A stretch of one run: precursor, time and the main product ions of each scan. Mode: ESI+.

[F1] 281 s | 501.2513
HIGH [50-100%]: 102.0249,136.0500. MID [15-50%]: 84.0116,115.0588,254.2329,292.1194,432.1625,458.6739,463.1612,467.1913,467.6898,472.1895,480.6898,481.1931,488.7024. LOW [0-15%]: 353.1064,410.1468,422.1640,450.1667,459.1776,466.6897,489.2006.

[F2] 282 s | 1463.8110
HIGH [50-100%]: 1463.8112. LOW [0-15%]: 952.4451,966.4612,967.4656,1080.5437,1446.7823.

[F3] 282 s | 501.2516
HIGH [50-100%]: 102.0246,136.0497. MID [15-50%]: 70.0293,84.0118,115.0590,226.1030,410.1497,432.1602,450.1655,458.1819,458.6763,467.1868,467.6943,472.1866,480.6894,481.1848,489.2062. LOW [0-15%]: 292.1212,373.6576,399.6514,449.6659,488.7040.

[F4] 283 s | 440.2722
HIGH [50-100%]: 299.2463. MID [15-50%]: 268.2492,300.2495. LOW [0-15%]: 95.0541,105.0393,133.0742,137.1062,145.0791,154.9877,172.9998,211.1309,243.2156,269.2511,301.2504,437.1845,438.1923.

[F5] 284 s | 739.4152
HIGH [50-100%]: 115.0580,226.1019. MID [15-50%]: 102.0243,136.0497,198.1050,231.0814,254.2336,356.2725,384.2665,385.2711,389.1763,547.7766,548.2761,739.4171. LOW [0-15%]: 70.0290,227.1052,548.7776,644.0123,690.3813,725.9179,730.4100,730.9103.

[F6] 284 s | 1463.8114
HIGH [50-100%]: 1463.8091. LOW [0-15%]: 115.0564,485.2985,752.3853,758.3865,758.8879,759.8831,778.3719,952.4452,953.4476,966.4591,967.4534,968.4647,1080.5363,1435.8099,1445.8402,1446.8182,1447.8191,1461.7853.

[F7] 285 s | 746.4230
HIGH [50-100%]: 115.0583,226.1016. MID [15-50%]: 102.0248,136.0500,198.1049,231.0810,254.2337,356.2715,384.2673,389.1754,554.7852,555.2871,737.9173,746.4218. LOW [0-15%]: 70.0294,227.1044,385.2698,555.7890,620.3068,732.4261,732.9276,737.4165.

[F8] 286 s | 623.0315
HIGH [50-100%]: 540.0042,623.0312. MID [15-50%]: 393.9640,455.9827,475.9890,477.9857,558.0142. LOW [0-15%]: 269.9253,289.9297,290.9158,331.9442,351.9521,395.9616,413.9696,415.9660,457.9781,541.0063.

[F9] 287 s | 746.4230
HIGH [50-100%]: 115.0582,226.1018,384.2674,746.4226. MID [15-50%]: 102.0248,136.0502,198.1046,231.0815,254.2328,356.2711,389.1751,554.7854,555.2866,732.9250,737.4166,737.9172. LOW [0-15%]: 70.0296,227.1046,385.2709,620.3087,732.4247,738.4167.

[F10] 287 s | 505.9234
HIGH [50-100%]: 102.0245,136.0496,502.7014. MID [15-50%]: 70.0291,84.0116,86.0640,115.0578,399.6531,432.1652,450.1641,458.1795,458.6786,463.6802,467.1899,472.1839,472.6868,480.6927,481.1994,486.1916,489.2053,494.6997,503.2098.

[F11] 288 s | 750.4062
HIGH [50-100%]: 115.0583,226.1018. MID [15-50%]: 102.0247,136.0503,198.1048,227.1045,231.0812,254.2328,356.2715,384.2666,385.2701,389.1748,555.2869,555.7877,732.9263,746.9238,747.4246,750.4061. LOW [0-15%]: 70.0294,554.7851,738.4152,747.9279.

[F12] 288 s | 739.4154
HIGH [50-100%]: 115.0584,136.0501,226.1019,398.2834,739.4143. MID [15-50%]: 70.0296,86.0638,102.0249,198.1050,231.0815,249.1451,268.2501,370.2874,389.1750,399.2870,540.7698,541.2708,730.4079,730.9094. LOW [0-15%]: 227.1051,302.1231,731.4090.

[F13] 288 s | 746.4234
HIGH [50-100%]: 115.0585,226.1021. MID [15-50%]: 102.0247,136.0502,198.1045,231.0811,254.2338,356.2711,384.2675,389.1752,554.7849,555.2856,737.9175,746.4218. LOW [0-15%]: 70.0296,227.1052,385.2725,696.8873,732.4231,732.9270,737.4170,738.4166.

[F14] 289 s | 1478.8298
HIGH [50-100%]: 1478.8303. LOW [0-15%]: 115.0587,226.1007,389.1750,948.4532,949.4420,966.4612,967.4634,968.4646,994.4894,1080.5449,1081.5446,1082.5515,1449.8390,1450.8345,1459.8213,1460.8146,1461.8113,1463.8093,1464.8179,1465.8329,1475.8064.

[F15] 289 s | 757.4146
HIGH [50-100%]: 757.4149. MID [15-50%]: 102.0246,115.0582,136.0501,226.1023,565.7784. LOW [0-15%]: 254.2338,356.2709,384.2661,398.2810,520.2758,520.3312,557.2654,557.7657,559.7411,566.2761,736.3762,736.8806,748.4053,748.9055,749.4008,749.8923.

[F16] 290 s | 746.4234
HIGH [50-100%]: 115.0583,226.1020. MID [15-50%]: 102.0248,136.0500,198.1047,227.1044,231.0812,254.2329,356.2702,384.2671,389.1755,554.7853,555.2875,746.4224. LOW [0-15%]: 70.0299,268.2502,398.2841,547.7775,732.4240,732.9258,737.4186,737.9177.

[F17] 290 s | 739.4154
HIGH [50-100%]: 115.0584,136.0499,226.1021,398.2833. MID [15-50%]: 86.0640,102.0248,198.1049,231.0820,249.1455,268.2504,370.2874,389.1739,399.2875,540.7703,541.2700,730.9105,739.4146. LOW [0-15%]: 70.0298,84.0121,227.1035,620.3054,644.0104.

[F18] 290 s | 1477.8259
HIGH [50-100%]: 1477.8253. LOW [0-15%]: 485.2934,583.2690,599.2454,758.4047,765.3915,765.8988,966.4565,967.4680,968.4734,1080.5396,1460.7954,1461.8121,1463.8251,1464.8138,1465.8047,1475.8121.

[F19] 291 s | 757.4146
HIGH [50-100%]: 115.0584,757.4136. MID [15-50%]: 102.0252,136.0499,226.1016,398.2836. LOW [0-15%]: 84.0110,198.1040,254.2346,356.2701,384.2706,520.2774,550.2534,558.7648,565.7759,566.2813,736.3748,736.8786,748.4132,748.9010,749.4037,749.8944.

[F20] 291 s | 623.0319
HIGH [50-100%]: 540.0041,623.0312. MID [15-50%]: 393.9631,455.9827,475.9902,477.9855,558.0146. LOW [0-15%]: 269.9236,289.9305,290.9135,331.9444,351.9515,353.9474,395.9597,413.9698,415.9676,457.9784,478.9849,541.0065.

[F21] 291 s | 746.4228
HIGH [50-100%]: 115.0582,226.1021. MID [15-50%]: 70.0296,102.0247,136.0503,198.1042,231.0814,268.2498,384.2671,389.1744,398.2832,547.7772,548.2785,746.4220. LOW [0-15%]: 227.1045,254.2332,370.2870,554.7869,732.4250,732.9286,737.4179,737.9164.

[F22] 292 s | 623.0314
HIGH [50-100%]: 540.0041,623.0311. MID [15-50%]: 393.9630,455.9827,475.9894,477.9855,558.0138. LOW [0-15%]: 289.9308,290.9146,329.9470,331.9436,351.9513,373.9571,395.9604,413.9706,415.9648,457.9778,541.0073.

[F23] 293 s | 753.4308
HIGH [50-100%]: 115.0583,226.1019,753.4300. MID [15-50%]: 102.0248,136.0500,198.1049,231.0810,268.2498,370.2870,389.1745,398.2834,554.7849,555.2863,744.9252. LOW [0-15%]: 70.0298,227.1054,399.2869,588.8483,620.3096,739.4312,739.9344,744.4243.

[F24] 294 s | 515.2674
HIGH [50-100%]: 102.0245. MID [15-50%]: 84.0113,115.0579,136.0503,226.1030,268.2506,391.1583,399.6724,414.1676,424.1655,446.1763,446.6741,464.1836,472.6932,481.2034,481.7078,494.7043,502.7238,503.2196,509.2650. LOW [0-15%]: 477.6957,503.7215.

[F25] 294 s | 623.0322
HIGH [50-100%]: 540.0039,623.0314. MID [15-50%]: 393.9640,455.9829,475.9901,477.9854,558.0154. LOW [0-15%]: 125.9642,287.9364,289.9313,290.9159,291.9276,331.9442,351.9515,353.9472,413.9706,415.9659,457.9794,478.9809,541.0068.

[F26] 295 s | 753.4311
HIGH [50-100%]: 115.0583,226.1020. MID [15-50%]: 102.0245,136.0501,198.1047,231.0814,268.2491,370.2873,389.1749,398.2835,554.7850,555.2855,744.9239,753.4292. LOW [0-15%]: 70.0297,84.0113,227.1051,399.2865,620.3080,739.4311,739.9349,744.4247.

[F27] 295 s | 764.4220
HIGH [50-100%]: 764.4218. MID [15-50%]: 102.0247,115.0584,226.1020,268.2515,398.2833,557.2645,565.7768,566.2792. LOW [0-15%]: 84.0115,136.0509,198.1040,370.2872,399.2887,534.3483,557.7673,566.7767,743.3825,743.8864,750.9243,755.9137,756.4135.

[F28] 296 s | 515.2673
HIGH [50-100%]: 84.0116,102.0247,115.0574,136.0500,481.2068. MID [15-50%]: 70.0291,86.0632,268.2494,370.2839,391.6607,424.1613,424.6659,446.1776,447.1797,464.6898,472.6985,486.7041,491.1927,494.7132,495.2051,503.2181,503.7150.

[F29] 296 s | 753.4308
HIGH [50-100%]: 115.0582,226.1018. MID [15-50%]: 102.0246,136.0503,198.1050,231.0808,268.2500,370.2867,389.1749,398.2832,554.7847,555.2858,753.4303. LOW [0-15%]: 70.0296,84.0112,227.1050,399.2864,555.7870,620.3079,739.4318,739.9351,744.9260.

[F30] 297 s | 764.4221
HIGH [50-100%]: 764.4220. MID [15-50%]: 102.0244,115.0579,226.1019,268.2505,398.2827,557.2632,565.7782,566.2801,755.9088. LOW [0-15%]: 84.0121,136.0506,198.1050,227.1054,370.2833,534.3503,557.7664,558.2643,566.7811,743.3819,743.8832,756.9108.

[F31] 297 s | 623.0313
HIGH [50-100%]: 540.0041,623.0312. MID [15-50%]: 393.9628,455.9833,475.9897,477.9847,558.0145. LOW [0-15%]: 269.9236,287.9354,289.9305,290.9142,311.9375,331.9432,333.9400,351.9517,353.9481,373.9559,413.9712,415.9662,457.9809,541.0050.

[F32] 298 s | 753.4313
HIGH [50-100%]: 115.0582,226.1019. MID [15-50%]: 70.0296,102.0250,136.0501,198.1044,231.0820,268.2502,370.2873,389.1754,398.2832,554.7855,555.2855,753.4299. LOW [0-15%]: 84.0117,227.1050,399.2862,555.7861,620.3098,637.3342,739.9333,744.4259.

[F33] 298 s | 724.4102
HIGH [50-100%]: 115.0579,136.0501,226.1022,368.2705. MID [15-50%]: 70.0295,86.0639,102.0257,141.0765,198.1050,231.0805,389.1732,540.7683,541.2722,724.4069. LOW [0-15%]: 101.0408,169.0747,227.1078,249.1450,302.1246,369.2723,482.3591,716.4070.

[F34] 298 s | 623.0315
HIGH [50-100%]: 540.0036,623.0314. MID [15-50%]: 393.9629,455.9835,475.9891,477.9858,558.0158. LOW [0-15%]: 287.9345,289.9316,290.9156,291.9285,331.9446,351.9514,353.9482,395.9590,413.9708,415.9662,457.9765,478.9844,541.0071.

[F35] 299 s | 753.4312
HIGH [50-100%]: 115.0581,226.1017. MID [15-50%]: 102.0250,136.0498,198.1035,227.1038,231.0826,268.2496,370.2857,389.1762,398.2841,554.7844,555.2892,739.9351,750.4033,753.4321. LOW [0-15%]: 70.0293,84.0116,86.0637,399.2853,620.3066,739.4258.

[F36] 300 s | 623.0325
HIGH [50-100%]: 540.0038,623.0316. MID [15-50%]: 393.9643,455.9825,475.9910,477.9849,558.0153. LOW [0-15%]: 287.9354,289.9319,290.9174,291.9249,329.9496,331.9440,333.9389,351.9507,353.9491,373.9565,395.9599,413.9715,415.9664,457.9800,541.0061.

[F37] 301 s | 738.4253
HIGH [50-100%]: 115.0584,226.1016. MID [15-50%]: 102.0243,136.0502,198.1048,231.0813,368.2711,389.1745,554.7836,555.2842,644.0101,738.4265. LOW [0-15%]: 70.0297,84.0117,227.1062,247.0924,249.1441,369.2730,620.3120,637.3339,724.9287,729.9208.

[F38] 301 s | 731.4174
HIGH [50-100%]: 115.0585,136.0496,226.1027. MID [15-50%]: 70.0296,102.0249,198.1046,231.0803,382.2880,383.2894,389.1752,540.7683,644.0117,731.4164. LOW [0-15%]: 84.0115,86.0640,169.0746,203.0821,227.1045,249.1451,532.2612,541.2701,722.9135.

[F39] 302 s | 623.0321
HIGH [50-100%]: 540.0038,623.0311. MID [15-50%]: 393.9634,455.9833,475.9890,477.9848,558.0151. LOW [0-15%]: 269.9231,287.9342,289.9303,290.9161,291.9259,331.9436,333.9388,351.9508,353.9464,373.9563,413.9697,415.9662,457.9787,541.0055.

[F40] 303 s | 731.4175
HIGH [50-100%]: 102.0244,115.0582,136.0501,226.1012. MID [15-50%]: 70.0300,84.0113,198.1052,249.1440,382.2862,389.1753,541.2678,644.0104,731.4183. LOW [0-15%]: 86.0636,141.0764,227.1048,231.0778,297.1449,302.1228,383.2908,540.7692,620.3071.

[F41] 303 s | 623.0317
HIGH [50-100%]: 540.0041,623.0319. MID [15-50%]: 393.9644,455.9827,475.9898,477.9852,558.0161. LOW [0-15%]: 289.9305,331.9453,351.9520,353.9472,373.9555,413.9720,415.9662,457.9788,541.0068.

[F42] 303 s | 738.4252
HIGH [50-100%]: 115.0584,136.0509,226.1017,644.0129. MID [15-50%]: 102.0245,198.1038,227.1057,231.0823,368.2704,389.1768,554.7858,738.4277. LOW [0-15%]: 70.0302,86.0637,247.0945,398.2860,540.7772,555.2889,620.3054,645.0081,724.4257,724.9309.

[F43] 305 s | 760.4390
HIGH [50-100%]: 115.0582,226.1015,412.3001. MID [15-50%]: 102.0245,136.0504,198.1042,227.1033,231.0809,282.2670,384.3035,389.1745,413.3030,554.7847,555.2874,595.8546,760.4382. LOW [0-15%]: 70.0285,249.1429,751.9320,757.4047,757.9022,758.3994.

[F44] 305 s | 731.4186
HIGH [50-100%]: 115.0574,226.1017,644.0106. MID [15-50%]: 70.0297,84.0120,86.0639,102.0245,136.0499,198.1046,231.0810,382.2904,540.7656,622.0308. LOW [0-15%]: 101.0410,148.9869,227.1063,302.1255,377.0070,384.2704,389.1738,541.2758,731.4183.

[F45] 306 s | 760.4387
HIGH [50-100%]: 115.0584,226.1021. MID [15-50%]: 102.0243,136.0502,198.1041,231.0810,282.2676,384.3038,412.2990,554.7827,555.2877,757.4084,758.4008,760.4390. LOW [0-15%]: 249.1430,389.1741,502.2629,555.7883,637.3381,746.4427,757.9008,758.8954.

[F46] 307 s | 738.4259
HIGH [50-100%]: 644.0113. MID [15-50%]: 102.0243,115.0578,136.0493,226.1021,645.0114. LOW [0-15%]: 84.0116,86.0628,115.0084,198.1052,227.1068,231.0809,244.1133,382.2910,389.1764,398.2850,412.2133,554.7883,555.2825,588.8452,730.4027,738.4300.

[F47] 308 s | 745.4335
HIGH [50-100%]: 115.0579,226.1018. MID [15-50%]: 102.0251,136.0504,198.1043,231.0812,382.2871,389.1760,554.7849,555.2850,745.4327. LOW [0-15%]: 70.0299,84.0110,86.0633,227.1063,249.1447,330.1559,383.2927,555.7839,620.3035,637.3361,638.3400.

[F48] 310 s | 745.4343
HIGH [50-100%]: 115.0581,226.1024. MID [15-50%]: 102.0242,136.0515,227.1042,382.2874,554.7841,555.2806. LOW [0-15%]: 84.0115,86.0645,183.1289,198.1052,231.0812,389.1770,496.3673,555.7910,580.8477,581.3661,620.3110,731.4338,731.9344,745.4374.

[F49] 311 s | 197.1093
HIGH [50-100%]: 154.0501. MID [15-50%]: 70.0302,98.0289,124.0847,169.1116,197.1081. LOW [0-15%]: 72.0450,100.0445,111.9983,141.1146,152.0842,153.0427.

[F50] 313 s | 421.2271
HIGH [50-100%]: 130.9753,146.9581,148.9901,321.1336,421.2243. MID [15-50%]: 167.0029,221.0385,419.1762. LOW [0-15%]: 98.9429,100.9599,247.9164,291.9254,322.1327,327.1860,351.9444,352.9345,373.9590.

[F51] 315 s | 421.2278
HIGH [50-100%]: 130.9757,146.9582,321.1342,421.2259. MID [15-50%]: 82.9469,148.9893,167.0002,221.0370,289.9324,331.9455,351.9545. LOW [0-15%]: 112.9623,167.9779,197.1052,211.1241,362.2584,393.9627.

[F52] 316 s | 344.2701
HIGH [50-100%]: 102.0247,120.0378. MID [15-50%]: 74.0249,95.0527. LOW [0-15%]: 71.0502,81.0353,84.0112,97.0692,103.0287,109.0727,121.0402,123.0890,130.9738,148.9862,170.9928,280.2508,283.2506,326.2581.

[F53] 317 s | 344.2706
HIGH [50-100%]: 74.0252,102.0251,120.0381. LOW [0-15%]: 67.0181,84.0118,91.0247,95.0546,97.0675,103.0256,109.0701,211.1268,283.2509,326.2614.

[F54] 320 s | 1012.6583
HIGH [50-100%]: 441.2885,554.3754,685.4509. MID [15-50%]: 227.1590,328.2011,442.2910,555.3827,653.4503,686.4525. LOW [0-15%]: 86.0638,228.1611,245.1690,329.2074,342.1914,360.2054,423.2758,459.2759,556.3835,572.3645,654.4517,667.4426,687.4593.

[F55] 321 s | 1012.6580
HIGH [50-100%]: 441.2884,554.3763,685.4488. MID [15-50%]: 227.1607,328.2014,442.2910,555.3810,653.4482,654.4562,686.4569. LOW [0-15%]: 86.0643,199.1625,229.1013,245.1693,326.2343,329.2026,342.1975,360.2039,443.2894,459.2707,572.3613,687.4545.

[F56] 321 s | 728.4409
HIGH [50-100%]: 115.0578,226.1010. MID [15-50%]: 102.0254,130.0248,194.9813,197.1106,198.1040,227.1032,231.0800,247.0633,268.2485,339.1891,370.2885,398.2857,530.2974,720.4250. LOW [0-15%]: 203.0858,570.3320,571.3221,679.4001,716.4250,726.3907.

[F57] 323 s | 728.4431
HIGH [50-100%]: 115.0572,226.1013. MID [15-50%]: 70.0302,102.0243,194.9859,198.1071,201.1055,247.0603,254.2353,268.2517,339.1944,370.2932,529.7880,561.4489,583.2443,622.0334.

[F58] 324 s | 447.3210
HIGH [50-100%]: 145.0765,147.0925,447.3217. MID [15-50%]: 93.0386,95.0540,105.0398,107.0559,119.0579,131.0594,133.0748,143.0622,157.0774,159.0953,161.1109,171.0950,173.1104,183.0954,185.1122,187.1272,197.1127,199.1293,211.1286.

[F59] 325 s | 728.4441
HIGH [50-100%]: 115.0589,194.9833,226.1060,341.2621,561.4482. MID [15-50%]: 70.0291,84.0094,86.0653,102.0253,198.1047,201.1059,231.0644,268.2512,486.2732,530.2980,559.4687,622.0300.

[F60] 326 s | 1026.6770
HIGH [50-100%]: 342.2189,441.2654,455.3073,568.3948,685.4505. MID [15-50%]: 227.1589,328.1767,456.3107,569.3972,667.4648,668.4653,686.4539. LOW [0-15%]: 86.0641,199.1617,245.1700,326.2338,343.2213,442.2716,459.2742,554.3543,572.3685,687.4531.

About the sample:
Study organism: Skin microbe isolates
Instrument: impact HD
Study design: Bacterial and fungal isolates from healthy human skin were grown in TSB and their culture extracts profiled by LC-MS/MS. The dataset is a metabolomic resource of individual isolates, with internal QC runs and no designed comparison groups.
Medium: TSB
Extract: SPE HLB, 100% MeOH elution
Material: culture extract of skin isolate
Setting: human skin isolate
Study: Human Skin Microbiome Isolates
MassIVE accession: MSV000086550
